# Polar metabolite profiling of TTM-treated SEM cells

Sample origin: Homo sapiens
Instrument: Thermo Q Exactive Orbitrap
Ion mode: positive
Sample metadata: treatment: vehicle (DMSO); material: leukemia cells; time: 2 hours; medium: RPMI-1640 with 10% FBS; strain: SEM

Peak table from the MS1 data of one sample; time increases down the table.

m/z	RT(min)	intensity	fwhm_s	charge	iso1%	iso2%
700.769	18.51	2.5e5	20	-	-	-
413.267	18.51	2.3e5	25	-	-	-
73.197	18.51	2.2e5	13	-	-	-
919.741	18.51	2.1e5	6	-	-	-
73.196	18.51	2.0e5	13	-	-	-
541.821	18.53	9.3e5	11	-	-	-
519.840	18.53	9.0e5	14	-	-	-
561.830	18.53	8.0e5	14	-	-	-
603.821	18.53	7.8e5	20	-	-	-
667.795	18.53	7.7e5	13	-	-	-
656.804	18.53	7.7e5	14	-	-	-
302.906	18.53	7.6e5	21	-	-	-
802.786	18.53	7.5e5	20	-	-	-
886.768	18.53	7.2e5	13	-	-	-
866.763	18.53	7.1e5	15	-	-	-
917.769	18.53	6.8e5	18	-	-	-
128.963	18.53	6.3e5	15	-	-	-
793.767	18.53	5.8e5	13	-	-	-
954.688	18.53	5.7e5	17	-	-	-
848.722	18.53	5.5e5	21	-	-	-
340.861	18.53	5.1e5	22	-	-	-
897.760	18.53	4.9e5	14	-	-	-
342.898	18.53	4.5e5	16	-	-	-
466.857	18.53	4.2e5	11	-	-	-
422.886	18.53	4.2e5	15	-	-	-
380.850	18.53	3.9e5	13	-	-	-
413.861	18.53	3.6e5	6	-	-	-
939.751	18.53	3.5e5	14	-	-	-
842.804	18.53	3.5e5	18	-	-	-
711.758	18.53	3.3e5	5	-	-	-
84.964	18.53	3.2e5	15	-	-	-
435.856	18.53	3.2e5	18	-	-	-
213.147	18.53	3.0e5	24	-	-	-
572.806	18.53	3.0e5	21	-	-	-
317.916	18.53	3.0e5	23	-	-	-
317.194	18.53	2.6e5	14	-	-	-
877.750	18.53	2.5e5	16	-	-	-
102.974	18.53	2.2e5	17	-	-	-
644.341	18.53	2.2e5	9	-	-	-
462.879	18.53	2.1e5	21	-	-	-
70.753	18.53	2.0e5	17	-	-	-
70.754	18.53	2.0e5	20	-	-	-
559.857	18.53	1.9e5	13	-	-	-
104.993	18.53	1.7e5	23	-	-	-
80.084	18.53	1.3e5	15	-	-	-
70.316	18.53	1.3e5	17	-	-	-
791.796	18.54	9.4e5	14	-	-	-
398.886	18.54	8.7e5	23	-	-	-
499.829	18.54	8.6e5	14	-	-	-
643.840	18.54	7.3e5	14	-	-	-
740.786	18.54	6.6e5	14	-	-	-
594.805	18.54	6.4e5	15	-	-	-
217.105	18.54	6.4e5	48	-	-	-
758.822	18.54	6.0e5	16	-	-	-
835.759	18.54	3.4e5	18	-	-	-
666.324	18.54	3.3e5	8	-	-	-
572.821	18.54	3.0e5	8	-	-	-
677.313	18.54	2.5e5	20	-	-	-
655.333	18.54	2.5e5	17	-	-	-
422.872	18.54	2.0e5	11	-	-	-
728.323	18.54	2.0e5	13	-	-	-
719.305	18.54	1.9e5	16	-	-	-
77.643	18.54	1.8e5	18	-	-	-
77.642	18.54	1.8e5	17	-	-	-
79.647	18.54	1.3e5	16	-	-	-
85.220	18.54	1.3e5	22	-	-	-
82.089	18.54	1.1e5	14	-	-	-
80.086	18.54	1.1e5	18	-	-	-
685.831	18.56	9.1e5	16	-	-	-
610.866	18.56	8.8e5	21	-	-	-
771.785	18.56	8.8e5	18	-	-	-
550.840	18.56	8.4e5	11	-	-	-
729.795	18.56	8.3e5	14	-	-	-
645.812	18.56	8.1e5	10	-	-	-
612.839	18.56	7.9e5	17	-	-	-
875.778	18.56	7.9e5	17	-	-	-
813.777	18.56	7.9e5	16	-	-	-
583.812	18.56	7.5e5	16	-	-	-
853.796	18.56	7.2e5	13	-	-	-
751.776	18.56	6.4e5	11	-	-	-
82.027	18.56	6.3e5	15	-	-	-
709.785	18.56	5.8e5	13	-	-	-
910.723	18.56	5.7e5	13	-	-	-
358.919	18.56	5.3e5	24	-	-	-
104.009	18.56	5.0e5	25	-	-	-
895.787	18.56	4.6e5	14	-	-	-
908.748	18.56	4.0e5	5	-	-	-
815.749	18.56	3.9e5	21	-	-	-
582.340	18.56	3.1e5	7	-	-	-
959.759	18.56	3.1e5	21	-	-	-
249.965	18.56	3.0e5	18	-	-	-
157.084	18.56	2.7e5	29	-	-	-
173.079	18.56	2.7e5	31	-	-	-
865.288	18.56	2.7e5	14	-	-	-
678.785	18.56	2.6e5	10	-	-	-
770.315	18.56	2.6e5	11	-	-	-
594.834	18.56	2.4e5	21	-	-	-
846.749	18.56	2.2e5	10	-	-	-
604.323	18.56	2.1e5	11	-	-	-
907.280	18.56	2.1e5	18	-	-	-
885.798	18.56	2.1e5	23	-	-	-
75.200	18.56	2.0e5	20	-	-	-
876.279	18.56	2.0e5	9	-	-	-
542.322	18.56	1.9e5	15	-	-	-
91.727	18.56	1.6e5	24	-	-	-
727.822	18.58	9.3e5	17	-	-	-
968.779	18.58	9.0e5	22	-	-	-
990.759	18.58	6.3e5	16	-	-	-
526.833	18.58	5.9e5	20	-	-	-
950.741	18.58	5.8e5	23	-	-	-
932.706	18.58	5.7e5	22	-	-	-
539.848	18.58	5.6e5	17	-	-	-
870.705	18.58	5.1e5	16	-	-	-
659.779	18.58	4.8e5	15	1	63	-
404.887	18.58	4.8e5	22	-	-	-
824.768	18.58	4.2e5	18	-	-	-
106.972	18.58	3.9e5	18	-	-	-
697.323	18.58	3.7e5	20	-	-	-
750.305	18.58	3.3e5	16	-	-	-
488.870	18.58	3.2e5	20	-	-	-
166.975	18.58	3.1e5	28	-	-	-
837.730	18.58	3.0e5	17	-	-	-
514.835	18.58	2.4e5	24	-	-	-
292.877	18.58	2.1e5	17	-	-	-
75.201	18.58	2.1e5	17	-	-	-
466.888	18.58	2.0e5	18	-	-	-
624.332	18.58	2.0e5	18	-	-	-
442.902	18.58	2.0e5	18	-	-	-
171.099	18.58	1.8e5	6	-	-	-
109.101	18.58	1.8e5	44	-	-	-
315.937	18.60	4.0e5	20	-	-	-
408.870	18.60	3.9e5	24	-	-	-
356.914	18.60	3.9e5	22	-	-	-
497.857	18.60	2.9e5	21	-	-	-
761.797	18.60	2.8e5	20	-	-	-
739.314	18.60	2.8e5	21	-	-	-
234.938	18.60	2.3e5	15	-	-	-
550.871	18.60	2.2e5	18	-	-	-
845.778	18.60	2.0e5	13	-	-	-
319.896	18.60	1.6e5	13	-	-	-
615.313	18.60	1.6e5	11	-	-	-
296.052	18.60	1.5e5	11	-	-	-
170.951	18.62	4.9e5	24	-	-	-
261.131	18.62	2.6e5	36	-	-	-
532.834	18.62	2.5e5	21	-	-	-
142.967	18.62	2.2e5	23	-	-	-
946.795	18.62	2.0e5	7	-	-	-
593.332	18.62	1.7e5	15	-	-	-
136.022	18.62	1.6e5	20	-	-	-
72.081	18.64	4.3e5	90	-	-	-
625.789	18.64	3.2e5	28	-	-	-
425.288	18.64	2.9e5	37	-	-	-
111.056	18.64	2.3e5	5	-	-	-
773.759	18.64	2.2e5	17	-	-	-
378.880	18.64	2.0e5	16	-	-	-
708.314	18.66	3.0e5	17	-	-	-
84.964	18.66	2.1e5	8	-	-	-
259.152	18.68	2.3e5	34	-	-	-
112.087	18.68	1.5e5	16	-	-	-
292.921	18.68	1.1e5	10	-	-	-
484.897	18.70	1.7e5	14	-	-	-
202.922	18.70	1.4e5	14	-	-	-
89.108	18.72	3.5e5	92	-	-	-
101.071	18.72	1.3e5	13	-	-	-
616.815	18.74	1.3e5	7	-	-	-
81.045	18.74	1.3e5	86	-	-	-
175.119	18.74	1.1e5	14	-	-	-
112.112	18.76	2.8e5	91	-	-	-
442.902	18.76	1.1e5	6	-	-	-
164.007	18.76	1.1e5	48	-	-	-
163.133	18.76	1.0e5	78	-	-	-
352.901	18.76	1.0e5	9	-	-	-
123.100	18.77	8.9e4	41	-	-	-
445.979	18.77	8.6e4	15	-	-	-
824.768	18.79	1.7e5	5	-	-	-
84.911	18.81	1.1e5	12	-	-	-
180.964	18.83	3.1e5	46	-	-	-
280.137	18.83	1.3e5	66	-	-	-
317.194	18.83	1.2e5	22	-	-	-
228.007	18.83	1.1e5	12	-	-	-
274.171	18.83	9.5e4	9	-	-	-
144.920	18.85	1.3e5	17	-	-	-
798.751	18.85	1.2e5	12	-	-	-
715.800	18.85	1.2e5	7	-	-	-
199.181	18.85	1.0e5	76	-	-	-
799.782	18.85	1.0e5	6	-	-	-
271.152	18.85	1.0e5	16	-	-	-
684.798	18.85	9.1e4	8	-	-	-
726.792	18.85	8.7e4	12	-	-	-
546.805	18.87	2.9e5	14	-	-	-
780.715	18.87	1.4e5	15	-	-	-
944.733	18.87	1.1e5	5	-	-	-
758.733	18.87	9.9e4	14	-	-	-
568.786	18.91	6.8e5	14	-	-	-
608.778	18.91	3.0e5	13	-	-	-
674.750	18.91	2.7e5	13	-	-	-
652.768	18.91	2.0e5	13	-	-	-
502.814	18.93	7.0e5	15	-	-	-
630.786	18.93	2.9e5	13	-	-	-
670.805	18.93	2.8e5	15	-	-	-
714.769	18.93	2.1e5	13	-	-	-
736.751	18.93	1.4e5	14	-	-	-
838.769	18.93	1.2e5	8	-	-	-
820.734	18.93	1.1e5	16	-	-	-
754.787	18.93	1.1e5	12	-	-	-
464.820	18.93	1.1e5	14	-	-	-
922.752	18.93	1.1e5	7	-	-	-
524.822	18.95	3.6e5	16	-	-	-
502.840	18.95	3.6e5	17	-	-	-
608.804	18.95	2.8e5	17	-	-	-
692.786	18.95	2.6e5	14	-	-	-
586.823	18.95	2.5e5	16	-	-	-
436.842	18.95	2.2e5	15	-	-	-
117.139	18.95	1.1e5	74	-	-	-
138.920	18.95	8.9e4	38	-	-	-
205.086	18.95	8.6e4	13	-	-	-
418.857	18.97	6.4e5	20	-	-	-
440.839	18.97	5.0e5	19	-	-	-
312.893	18.97	3.3e5	23	-	-	-
330.877	18.97	3.3e5	19	-	-	-
480.858	18.97	3.3e5	13	-	-	-
542.859	18.97	2.6e5	14	-	-	-
420.333	18.97	2.4e5	66	1	46	-
646.760	18.97	2.2e5	19	-	-	-
686.778	18.97	2.0e5	26	-	-	-
562.778	18.97	2.0e5	32	-	-	-
624.752	18.97	1.9e5	16	-	-	-
690.724	18.97	1.9e5	19	-	-	-
624.778	18.97	1.8e5	32	-	-	-
708.761	18.97	1.7e5	12	-	-	-
648.823	18.97	1.6e5	16	-	-	-
732.805	18.97	1.6e5	12	-	-	-
730.743	18.97	1.6e5	13	-	-	-
564.840	18.97	1.5e5	20	-	-	-
668.743	18.97	1.4e5	26	-	-	-
664.796	18.97	1.4e5	25	-	-	-
136.112	18.97	1.2e5	83	-	-	-
429.241	18.97	1.1e5	68	-	-	-
752.724	18.97	1.1e5	22	-	-	-
770.760	18.97	1.1e5	22	-	-	-
148.061	18.97	9.5e4	71	-	-	-
814.725	18.97	9.5e4	12	-	-	-
796.689	18.97	8.9e4	12	-	-	-
155.082	18.97	8.6e4	71	-	-	-
224.913	18.99	8.7e5	21	-	-	-
268.903	18.99	4.4e5	20	-	-	-
198.149	18.99	9.3e4	76	-	-	-
228.910	19.01	1.9e5	23	-	-	-
181.034	19.01	1.6e5	70	-	-	-
178.123	19.01	1.1e5	75	-	-	-
518.814	19.03	2.2e5	19	-	-	-
414.821	19.03	1.9e5	26	-	-	-
185.093	19.03	8.6e4	68	-	-	-
478.795	19.05	8.3e5	27	1	7	18
350.849	19.05	6.6e5	21	-	-	-
518.788	19.05	4.0e5	27	-	-	-
456.814	19.05	3.4e5	26	-	-	-
243.981	19.05	2.7e5	26	-	-	-
540.796	19.05	2.1e5	25	-	-	-
328.867	19.05	1.9e5	20	-	-	-
346.851	19.05	1.6e5	15	-	-	-
284.877	19.05	1.6e5	18	-	-	-
580.815	19.05	1.4e5	21	-	-	-
210.090	19.05	1.3e5	28	-	-	-
331.003	19.05	1.2e5	66	-	-	-
252.897	19.05	1.2e5	16	-	-	-
244.884	19.05	1.0e5	21	-	-	-
494.770	19.06	5.7e5	28	-	-	-
584.760	19.06	3.9e5	33	-	-	-
434.831	19.06	3.8e5	23	-	-	-
144.922	19.06	3.6e5	16	-	-	-
240.887	19.06	2.0e5	19	-	-	-
602.797	19.06	1.8e5	22	-	-	-
558.832	19.06	1.7e5	18	-	-	-
684.716	19.06	1.6e5	22	-	-	-
662.735	19.06	1.5e5	33	-	-	-
724.735	19.06	1.4e5	26	-	-	-
144.936	19.06	1.3e5	19	-	-	-
574.806	19.06	1.2e5	14	-	-	-
198.923	19.06	1.2e5	23	-	-	-
252.049	19.06	1.1e5	37	-	-	-
352.847	19.06	1.1e5	14	-	-	-
466.779	19.06	1.1e5	16	-	-	-
786.734	19.06	1.1e5	18	-	-	-
100.076	19.06	9.0e4	69	-	-	-
428.797	19.08	6.7e5	24	-	-	-
202.893	19.08	3.6e5	20	-	-	-
80.954	19.08	3.0e5	23	-	-	-
96.928	19.08	2.9e5	20	-	-	-
144.923	19.08	2.9e5	8	-	-	-
366.823	19.08	2.7e5	20	-	-	-
472.788	19.08	2.5e5	20	-	-	-
496.832	19.08	2.0e5	22	-	-	-
578.752	19.08	1.7e5	34	-	-	-
640.752	19.08	1.5e5	28	-	-	-
706.698	19.08	1.2e5	33	-	-	-
196.938	19.08	1.0e5	33	-	-	-
218.866	19.08	1.0e5	16	-	-	-
399.251	19.08	9.2e4	70	-	-	-
178.874	19.10	5.1e5	18	-	-	-
216.868	19.10	4.3e5	19	-	-	-
284.838	19.10	3.8e5	15	-	-	-
324.831	19.10	2.9e5	19	-	-	-
600.734	19.10	2.7e5	34	-	-	-
179.036	19.10	2.7e5	78	-	-	-
450.806	19.10	2.2e5	21	-	-	-
512.806	19.10	1.6e5	16	-	-	-
430.795	19.10	1.4e5	26	-	-	-
150.128	19.10	1.1e5	76	-	-	-
313.144	19.10	1.1e5	75	-	-	-
298.814	19.12	3.0e5	14	-	-	-
390.803	19.12	1.8e5	22	-	-	-
618.770	19.12	1.5e5	22	-	-	-
596.788	19.12	1.3e5	21	-	-	-
718.727	19.12	1.2e5	28	-	-	-
680.770	19.12	1.2e5	29	-	-	-
382.797	19.12	1.1e5	15	-	-	-
700.690	19.12	9.7e4	26	-	-	-
344.840	19.12	8.6e4	14	-	-	-
510.744	19.14	2.9e5	19	-	-	-
404.779	19.14	2.3e5	20	-	-	-
496.768	19.14	1.4e5	25	-	-	-
550.736	19.14	1.3e5	26	-	-	-
640.726	19.14	1.2e5	31	-	-	-
740.709	19.14	1.1e5	27	-	-	-
594.726	19.14	1.0e5	21	-	-	-
572.744	19.14	8.8e4	18	-	-	-
388.805	19.16	8.2e5	22	-	-	-
338.807	19.16	2.7e5	18	-	-	-
534.762	19.16	2.4e5	31	-	-	-
444.771	19.16	2.3e5	22	-	-	-
556.770	19.16	1.8e5	26	-	-	-
616.707	19.16	1.7e5	27	-	-	-
702.752	19.16	1.7e5	22	-	-	-
678.708	19.16	1.4e5	21	-	-	-
746.718	19.16	1.3e5	28	-	-	-
534.787	19.16	1.3e5	25	-	-	-
162.906	19.16	1.2e5	19	-	-	-
160.909	19.16	1.1e5	8	-	-	-
656.726	19.16	1.1e5	21	-	-	-
762.691	19.16	9.4e4	25	-	-	-
768.698	19.16	8.8e4	20	-	-	-
184.074	19.18	1.4e5	74	-	-	-
488.762	19.18	1.1e5	21	-	-	-
164.898	19.18	9.6e4	18	-	-	-
117.066	19.18	9.5e4	8	-	-	-
138.092	19.24	2.0e5	86	-	-	-
146.932	19.24	1.5e5	12	-	-	-
98.072	19.24	1.2e5	12	-	-	-
421.175	19.32	1.0e5	66	-	-	-
152.048	19.36	8.0e5	77	-	-	-
194.118	19.36	5.3e5	75	-	-	-
160.181	19.36	2.8e5	125	-	-	-
154.045	19.36	2.4e5	74	-	-	-
167.155	19.36	1.9e5	76	-	-	-
237.197	19.36	1.6e5	82	-	-	-
171.138	19.36	1.6e5	77	-	-	-
159.158	19.36	1.5e5	73	-	-	-
184.061	19.36	1.4e5	83	-	-	-
119.090	19.36	1.2e5	83	-	-	-
279.160	19.56	1.9e5	81	-	-	-
228.196	19.66	2.6e5	87	-	-	-
104.107	19.66	9.8e4	17	-	-	-
87.092	19.66	9.2e4	37	-	-	-
244.191	19.66	8.8e4	66	-	-	-
117.066	19.66	8.7e4	35	-	-	-
139.018	19.72	1.4e5	46	-	-	-
143.155	19.76	3.5e5	82	-	-	-
309.228	19.76	1.2e5	60	-	-	-
237.170	19.76	9.1e4	68	-	-	-
195.123	19.78	3.3e5	73	-	-	-
193.134	19.78	1.7e5	73	-	-	-
186.197	19.80	3.0e5	77	-	-	-
190.050	19.80	8.7e4	71	-	-	-
202.181	19.82	4.7e5	90	-	-	-
194.085	19.82	2.2e5	42	-	-	-
172.117	19.82	1.1e5	73	-	-	-
170.118	19.84	1.3e5	75	-	-	-
123.056	19.84	1.2e5	81	-	-	-
199.170	19.84	1.1e5	75	-	-	-
276.196	19.86	1.3e5	64	-	-	-
184.181	19.90	2.3e5	81	-	-	-
171.186	19.90	9.5e4	75	-	-	-
119.040	19.92	1.2e5	36	-	-	-
214.228	19.92	9.1e4	59	-	-	-
270.149	19.94	3.5e5	41	-	-	-
239.149	19.94	1.8e5	71	-	-	-
130.159	19.94	1.8e5	89	-	-	-
123.041	19.94	1.6e5	42	-	-	-
180.045	19.94	9.4e4	47	-	-	-
436.343	19.94	9.3e4	29	-	-	-
210.101	19.94	9.2e4	47	-	-	-
239.140	19.96	5.2e5	57	1	15	-
143.040	19.96	4.2e5	42	-	-	-
251.186	19.96	2.8e5	67	-	-	-
104.071	19.96	2.3e5	70	-	-	-
162.076	19.96	1.8e5	76	-	-	-
164.067	19.96	1.5e5	41	-	-	-
180.087	19.96	1.5e5	49	-	-	-
284.197	19.96	1.2e5	25	-	-	-
198.002	19.98	8.6e4	28	-	-	-
